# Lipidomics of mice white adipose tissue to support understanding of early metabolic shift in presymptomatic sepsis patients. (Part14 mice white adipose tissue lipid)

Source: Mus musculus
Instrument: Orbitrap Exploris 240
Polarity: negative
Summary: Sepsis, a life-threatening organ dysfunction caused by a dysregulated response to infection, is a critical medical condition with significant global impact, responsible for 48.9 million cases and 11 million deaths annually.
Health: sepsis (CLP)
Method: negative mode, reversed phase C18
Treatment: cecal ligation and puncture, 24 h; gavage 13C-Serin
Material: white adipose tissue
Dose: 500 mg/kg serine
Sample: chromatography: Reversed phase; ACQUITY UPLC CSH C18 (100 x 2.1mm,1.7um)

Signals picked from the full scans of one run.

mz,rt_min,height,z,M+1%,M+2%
680.057,2.81,1.4e5,1,62,44
651.103,2.81,1.4e5,1,63,42
239.949,2.83,2.1e5,-,-,-
502.138,2.83,1.7e5,-,-,-
257.819,2.83,1.5e5,-,-,-
493.242,2.84,3.1e5,-,-,-
299.002,2.84,2.5e5,-,-,-
440.155,2.85,7.3e5,1,23,64
476.132,2.85,4.8e5,1,27,90
480.125,2.85,1.5e5,1,21,-
554.143,2.87,1.8e5,1,28,102
776.105,2.92,2.2e5,-,-,-
201.071,2.92,1.6e5,-,-,-
782.036,2.92,1.5e5,-,-,-
836.076,2.92,1.3e5,-,-,-
769.995,2.93,8.2e5,-,-,-
203.087,2.93,6.8e5,-,-,-
699.124,2.93,3.6e5,1,46,37
793.110,2.93,3.3e5,1,77,-
797.028,2.93,3.3e5,1,56,30
752.080,2.93,3.0e5,1,57,-
769.127,2.93,3.0e5,1,62,-
709.078,2.93,2.6e5,-,-,-
203.074,2.93,2.6e5,-,-,-
742.135,2.93,2.0e5,-,-,-
767.153,2.93,2.0e5,-,-,-
699.050,2.93,1.9e5,-,-,-
769.050,2.93,1.6e5,-,-,-
794.030,2.94,6.8e5,1,71,77
681.155,2.94,6.5e5,1,43,34
757.025,2.94,4.6e5,-,-,-
732.022,2.94,4.5e5,-,-,-
804.058,2.94,4.0e5,1,66,57
240.059,2.94,3.1e5,-,-,-
241.056,2.94,2.9e5,-,-,-
759.022,2.94,2.7e5,1,71,-
635.151,2.94,2.4e5,-,-,-
767.054,2.94,2.3e5,-,-,-
741.135,2.94,2.2e5,-,-,-
680.158,2.94,2.2e5,-,-,-
780.030,2.94,2.0e5,-,-,-
777.104,2.94,2.0e5,1,53,-
701.047,2.94,1.9e5,-,-,-
255.770,2.94,1.9e5,-,-,-
771.066,2.94,1.8e5,1,60,54
672.149,2.94,1.3e5,-,-,-
771.992,2.95,8.4e5,1,58,59
1289.276,2.95,8.4e5,1,120,-
822.064,2.95,2.7e5,1,56,58
812.034,2.95,2.6e5,1,69,66
697.127,2.95,2.5e5,1,70,-
225.025,2.95,1.8e5,-,-,-
1270.229,2.95,1.7e5,1,111,-
636.151,2.95,1.7e5,-,-,-
743.135,2.95,1.7e5,-,-,-
752.041,2.95,1.7e5,1,61,-
700.050,2.95,1.6e5,-,-,-
761.030,2.95,1.5e5,-,-,-
778.029,2.95,1.5e5,-,-,-
779.032,2.95,1.3e5,-,-,-
798.081,2.95,1.3e5,-,-,-
742.051,2.96,5.7e5,1,65,-
775.105,2.96,3.3e5,-,-,-
783.039,2.96,2.0e5,-,-,-
788.055,2.96,1.5e5,1,72,65
771.129,2.96,1.3e5,-,-,-
770.996,2.97,3.7e5,-,-,-
758.025,2.97,2.6e5,-,-,-
733.023,2.97,2.3e5,-,-,-
781.035,2.98,1.7e5,-,-,-
768.053,2.98,1.4e5,-,-,-
492.107,3.00,1.6e5,-,-,-
518.143,3.02,8.1e5,1,30,88
522.136,3.02,2.5e5,1,25,-
956.280,3.02,1.4e5,1,55,-
751.455,3.03,3.6e5,1,49,15
505.172,3.03,2.2e5,-,-,-
457.298,3.03,2.1e5,-,-,-
595.101,3.04,9.5e5,1,59,43
445.275,3.04,4.8e5,1,20,-
486.159,3.04,3.9e5,1,29,-
480.170,3.04,2.8e5,1,23,-
570.210,3.04,2.6e5,1,32,-
505.052,3.04,1.4e5,1,45,-
476.085,3.05,3.1e5,1,19,60
393.277,3.05,2.9e5,1,26,30
723.595,3.05,2.9e5,1,44,-
490.199,3.05,1.8e5,1,25,-
426.103,3.06,8.5e5,1,24,69
420.068,3.06,4.6e5,1,19,11
417.207,3.06,4.0e5,1,23,-
594.395,3.06,4.0e5,1,51,13
440.155,3.06,3.2e5,1,23,52
446.161,3.06,3.2e5,1,23,-
255.233,3.06,2.9e5,1,18,-
436.132,3.06,2.6e5,1,28,29
467.190,3.06,2.2e5,1,35,-
219.892,3.06,2.0e5,-,-,-
221.889,3.06,2.0e5,-,-,-
627.442,3.06,1.8e5,1,45,-
636.337,3.06,1.6e5,-,-,-
231.918,3.06,1.6e5,-,-,-
389.212,3.06,1.5e5,-,-,-
677.425,3.06,1.4e5,1,47,-
576.119,3.06,1.4e5,-,-,-
546.356,3.07,7.9e5,1,28,-
355.158,3.07,4.6e5,1,35,-
374.132,3.07,3.0e5,1,25,32
446.330,3.07,3.0e5,1,33,-
239.949,3.07,2.8e5,-,-,-
229.920,3.07,2.5e5,-,-,-
225.897,3.07,2.2e5,-,-,-
217.866,3.07,2.0e5,-,-,-
384.161,3.08,3.8e5,1,25,-
720.482,3.09,2.7e5,1,41,-
445.297,3.09,2.0e5,1,26,-
471.313,3.10,1.5e5,1,22,-
219.845,3.12,4.7e5,-,-,-
452.155,3.12,2.6e5,-,-,-
744.047,3.12,2.6e5,1,53,60
725.122,3.12,2.4e5,1,53,52
502.137,3.12,1.9e5,-,-,-
454.152,3.12,1.6e5,-,-,-
299.002,3.12,1.6e5,-,-,-
522.136,3.13,6.3e5,-,-,-
512.166,3.13,1.3e5,-,-,-
486.159,3.14,3.8e5,-,-,-
745.116,3.14,2.3e5,1,69,55
480.170,3.14,2.0e5,-,-,-
655.068,3.14,1.7e5,1,54,-
700.168,3.15,3.2e5,1,36,-
457.297,3.15,2.9e5,1,29,-
772.454,3.16,3.7e5,1,61,-
633.488,3.16,2.8e5,1,45,-
248.900,3.16,2.5e5,-,-,-
762.425,3.16,1.8e5,1,67,-
648.154,3.16,1.8e5,-,-,-
789.444,3.16,1.5e5,1,36,-
727.454,3.16,1.5e5,-,-,-
768.156,3.16,1.4e5,-,-,-
669.465,3.16,1.4e5,-,-,-
281.249,3.17,9.2e5,1,18,-
791.582,3.17,8.3e5,1,51,12
843.489,3.17,6.9e5,1,38,44
265.148,3.17,5.9e5,1,14,-
277.184,3.17,5.6e5,1,15,-
841.489,3.17,5.1e5,1,80,-
570.211,3.17,5.1e5,1,29,-
840.489,3.17,4.9e5,-,-,-
403.306,3.17,3.7e5,1,30,-
309.174,3.17,3.6e5,1,15,-
305.216,3.17,3.1e5,1,23,-
372.901,3.17,2.6e5,-,-,-
837.490,3.17,2.5e5,1,67,105
523.252,3.17,2.4e5,1,32,-
1470.180,3.17,2.3e5,1,72,-
781.556,3.17,2.3e5,1,57,48
739.566,3.17,2.2e5,1,51,-
753.470,3.17,2.1e5,1,42,-
1081.904,3.17,2.1e5,1,79,-
790.586,3.17,2.0e5,-,-,-
353.200,3.17,2.0e5,-,-,-
639.556,3.17,1.9e5,-,-,-
677.139,3.17,1.8e5,1,43,-
780.520,3.17,1.6e5,-,-,-
738.473,3.17,1.5e5,1,35,-
397.226,3.17,1.4e5,-,-,-
731.066,3.17,1.3e5,1,47,52
457.226,3.18,7.6e5,1,44,6
242.943,3.18,4.5e5,-,-,-
293.179,3.18,4.4e5,1,13,-
291.200,3.18,4.2e5,1,20,-
310.931,3.18,2.2e5,-,-,-
807.576,3.18,2.2e5,-,-,-
541.257,3.18,2.1e5,1,25,-
378.918,3.18,2.1e5,-,-,-
472.176,3.18,2.1e5,-,-,-
337.205,3.18,1.9e5,-,-,-
417.112,3.18,1.8e5,-,-,-
609.152,3.18,1.6e5,-,-,-
936.418,3.18,1.6e5,-,-,-
868.431,3.18,1.6e5,1,56,-
343.994,3.18,1.5e5,-,-,-
456.861,3.18,1.5e5,-,-,-
377.272,3.18,1.4e5,-,-,-
709.521,3.18,1.4e5,1,58,-
541.164,3.18,1.3e5,-,-,-
429.179,3.18,1.3e5,-,-,-
671.099,3.19,9.1e5,1,61,49
632.181,3.19,5.0e5,1,31,-
381.174,3.19,4.9e5,1,29,-
445.275,3.20,3.8e5,1,24,-
859.458,3.20,3.3e5,1,62,56
857.461,3.20,2.6e5,1,72,-
560.181,3.20,1.5e5,-,-,-
486.159,3.21,4.6e5,1,25,-
442.090,3.21,3.6e5,1,19,87
480.170,3.21,3.3e5,1,32,-
410.176,3.21,1.9e5,-,-,-
443.223,3.21,1.8e5,-,-,-
505.172,3.21,1.7e5,-,-,-
452.119,3.21,1.5e5,1,28,68
445.298,3.22,7.0e5,1,26,-
522.136,3.22,6.7e5,1,24,-
471.313,3.22,3.4e5,1,26,-
444.301,3.22,1.9e5,-,-,-
541.148,3.22,1.5e5,-,-,-
516.127,3.23,3.6e5,1,23,66
526.155,3.23,2.8e5,-,-,-
517.259,3.23,1.8e5,-,-,-
528.152,3.23,1.7e5,-,-,-
680.057,3.25,7.4e5,1,55,-
651.102,3.25,5.6e5,-,-,-
544.139,3.25,2.4e5,1,33,-
552.171,3.25,1.4e5,-,-,-
567.088,3.26,6.3e5,1,49,30
463.095,3.26,3.9e5,1,49,-
502.138,3.26,3.1e5,-,-,-
512.166,3.26,2.8e5,-,-,-
271.921,3.26,1.6e5,-,-,-
346.018,3.26,1.4e5,-,-,-
543.145,3.26,1.4e5,-,-,-
416.074,3.26,1.3e5,-,-,-
203.087,3.27,6.0e5,-,-,-
593.122,3.27,4.0e5,1,54,26
491.090,3.27,3.3e5,-,-,-
203.074,3.27,3.0e5,-,-,-
201.071,3.27,1.7e5,-,-,-
205.988,3.27,1.3e5,-,-,-
227.494,3.27,1.3e5,-,-,-
402.095,3.27,1.3e5,-,-,-
803.196,3.27,1.3e5,-,-,-
256.955,3.28,6.6e5,-,-,-
493.242,3.28,4.6e5,1,30,-
239.949,3.28,4.4e5,-,-,-
671.485,3.28,4.2e5,-,-,-
288.936,3.28,3.9e5,-,-,-
466.160,3.28,3.7e5,-,-,-
229.874,3.28,3.4e5,-,-,-
440.889,3.28,2.9e5,-,-,-
501.234,3.28,2.2e5,-,-,-
491.359,3.28,1.7e5,-,-,-
502.859,3.28,1.6e5,-,-,-
519.245,3.28,1.5e5,-,-,-
468.157,3.28,1.3e5,-,-,-
492.109,3.28,1.3e5,-,-,-
514.164,3.28,1.3e5,-,-,-
210.950,3.29,6.9e5,-,-,-
235.926,3.29,6.8e5,-,-,-
221.025,3.29,6.3e5,1,7,-
249.978,3.29,5.5e5,1,12,-
680.381,3.29,4.0e5,1,48,66
446.238,3.29,3.8e5,-,-,-
670.353,3.29,3.4e5,1,52,92
370.181,3.29,2.7e5,-,-,-
239.903,3.29,2.4e5,-,-,-
231.918,3.29,2.2e5,-,-,-
528.171,3.29,2.1e5,-,-,-
504.134,3.29,2.1e5,-,-,-
530.169,3.29,2.0e5,-,-,-
341.178,3.29,1.8e5,-,-,-
508.876,3.29,1.7e5,-,-,-
522.195,3.29,1.7e5,-,-,-
690.410,3.29,1.6e5,-,-,-
241.946,3.29,1.6e5,-,-,-
494.105,3.29,1.4e5,-,-,-
489.829,3.29,1.3e5,-,-,-
456.131,3.30,7.4e5,1,35,57
221.842,3.30,5.4e5,-,-,-
297.047,3.30,5.3e5,-,-,-
225.897,3.30,3.9e5,-,-,-
736.518,3.30,2.8e5,1,61,-
595.099,3.30,2.3e5,1,56,-
455.135,3.30,2.0e5,-,-,-
225.025,3.30,1.6e5,-,-,-
419.240,3.30,1.4e5,-,-,-
224.027,3.31,2.2e5,-,-,-
745.116,3.31,2.1e5,-,-,-
734.475,3.31,2.0e5,-,-,-
746.117,3.31,1.7e5,1,67,45
418.071,3.31,1.3e5,-,-,-
448.100,3.32,2.0e5,1,37,-
209.834,3.32,1.4e5,-,-,-
732.460,3.32,1.3e5,1,57,-
542.143,3.33,1.6e5,-,-,-
731.065,3.34,4.7e5,1,60,53
821.116,3.34,2.0e5,1,83,54
257.819,3.34,1.6e5,-,-,-
803.105,3.34,1.3e5,1,66,71
641.107,3.36,3.5e5,1,59,44
785.092,3.37,3.5e5,1,62,40
255.822,3.37,1.5e5,-,-,-
530.142,3.38,8.2e5,1,25,94
540.171,3.38,5.8e5,1,29,57
459.313,3.38,4.5e5,1,30,-
534.136,3.38,2.4e5,-,-,-
531.275,3.38,1.7e5,1,31,-
707.076,3.38,1.5e5,1,52,75
572.372,3.38,1.4e5,1,36,-
805.992,3.38,1.4e5,1,68,77
584.177,3.38,1.3e5,1,35,61
473.251,3.39,2.6e5,1,27,-
482.146,3.39,1.6e5,1,47,68
207.837,3.43,3.8e5,-,-,-
621.111,3.43,2.1e5,1,46,-
640.036,3.43,1.9e5,1,40,74
205.840,3.44,3.7e5,-,-,-
744.046,3.46,5.4e5,-,-,-
745.046,3.46,4.3e5,-,-,-
754.076,3.46,3.7e5,-,-,-
734.019,3.46,2.5e5,1,73,-
341.049,3.47,2.2e5,-,-,-
297.047,3.47,2.0e5,-,-,-
769.031,3.47,1.4e5,1,50,-
203.087,3.48,4.5e5,-,-,-
203.074,3.48,2.3e5,-,-,-
796.009,3.48,1.7e5,-,-,-
806.037,3.48,1.7e5,-,-,-
770.107,3.48,1.6e5,1,70,53
670.423,3.48,1.6e5,1,35,-
798.007,3.48,1.6e5,-,-,-
659.136,3.49,4.7e5,1,48,19
593.122,3.49,4.4e5,-,-,-
710.476,3.49,4.1e5,1,47,-
530.142,3.49,3.3e5,-,-,-
594.122,3.49,2.9e5,1,41,-
639.128,3.49,2.0e5,-,-,-
628.359,3.49,1.7e5,-,-,-
640.127,3.49,1.6e5,-,-,-
683.135,3.49,1.4e5,-,-,-
532.139,3.50,2.8e5,-,-,-
708.461,3.50,2.4e5,1,47,-
540.170,3.50,1.9e5,-,-,-
641.104,3.50,1.7e5,1,48,32
595.099,3.50,1.6e5,-,-,-
459.313,3.51,1.6e5,-,-,-
557.291,3.52,6.7e5,1,30,-
217.866,3.52,3.7e5,-,-,-
579.164,3.52,1.6e5,-,-,-
604.159,3.52,1.3e5,-,-,-
600.302,3.52,1.3e5,-,-,-
560.152,3.53,8.2e5,1,32,17
484.333,3.53,5.7e5,-,-,-
215.868,3.53,5.5e5,-,-,-
610.194,3.53,5.1e5,1,40,57
601.298,3.53,4.5e5,1,27,-
553.317,3.53,4.4e5,1,26,-
600.165,3.53,3.4e5,1,54,97
475.300,3.53,2.3e5,1,36,29
620.223,3.53,2.1e5,1,44,36
570.181,3.53,2.1e5,1,34,22
609.197,3.53,1.6e5,-,-,-
554.163,3.53,1.6e5,1,27,-
507.369,3.53,1.4e5,-,-,-
564.191,3.53,1.3e5,-,-,-
717.105,3.54,7.0e5,1,65,43
707.076,3.54,5.3e5,1,59,78
785.092,3.54,3.3e5,1,76,45
770.016,3.54,2.2e5,1,53,50
734.097,3.54,1.4e5,1,56,39
732.460,3.55,4.5e5,1,56,-
229.921,3.55,2.9e5,-,-,-
759.986,3.55,1.4e5,-,-,-
741.062,3.55,1.3e5,1,68,52
219.845,3.59,7.6e5,-,-,-
700.002,3.59,1.8e5,1,49,69
681.078,3.59,1.7e5,1,47,36
830.497,3.60,3.4e5,1,47,16
461.251,3.60,3.1e5,1,23,-
628.236,3.60,1.6e5,1,33,54
460.118,3.60,1.3e5,-,-,-
590.260,3.61,1.9e5,1,39,59
470.146,3.61,1.9e5,1,39,57
462.115,3.61,1.6e5,1,40,31
734.476,3.62,2.3e5,1,43,-
558.175,3.64,5.7e5,1,30,94
568.205,3.64,2.7e5,1,21,61
487.345,3.64,2.6e5,1,28,-
562.169,3.64,1.5e5,1,33,-
730.468,3.65,2.9e5,1,41,-
658.445,3.65,2.0e5,1,46,-
556.158,3.67,3.2e5,-,-,-
707.498,3.67,2.6e5,1,48,10
558.154,3.69,2.4e5,1,40,-
261.892,3.69,2.1e5,-,-,-
263.889,3.69,1.3e5,-,-,-
729.471,3.71,2.4e5,-,-,-
640.036,3.71,1.5e5,1,47,54
621.111,3.71,1.3e5,-,-,-
466.171,3.72,2.3e5,-,-,-
468.168,3.72,1.4e5,-,-,-
538.411,3.73,5.1e5,1,35,-
586.387,3.73,2.9e5,-,-,-
798.529,3.73,1.9e5,1,71,-
887.054,3.73,1.3e5,-,-,-
708.460,3.74,8.0e5,1,45,-
806.042,3.74,4.0e5,-,-,-
843.149,3.74,2.8e5,1,57,48
815.030,3.74,2.4e5,1,43,-
771.146,3.74,1.8e5,-,-,-
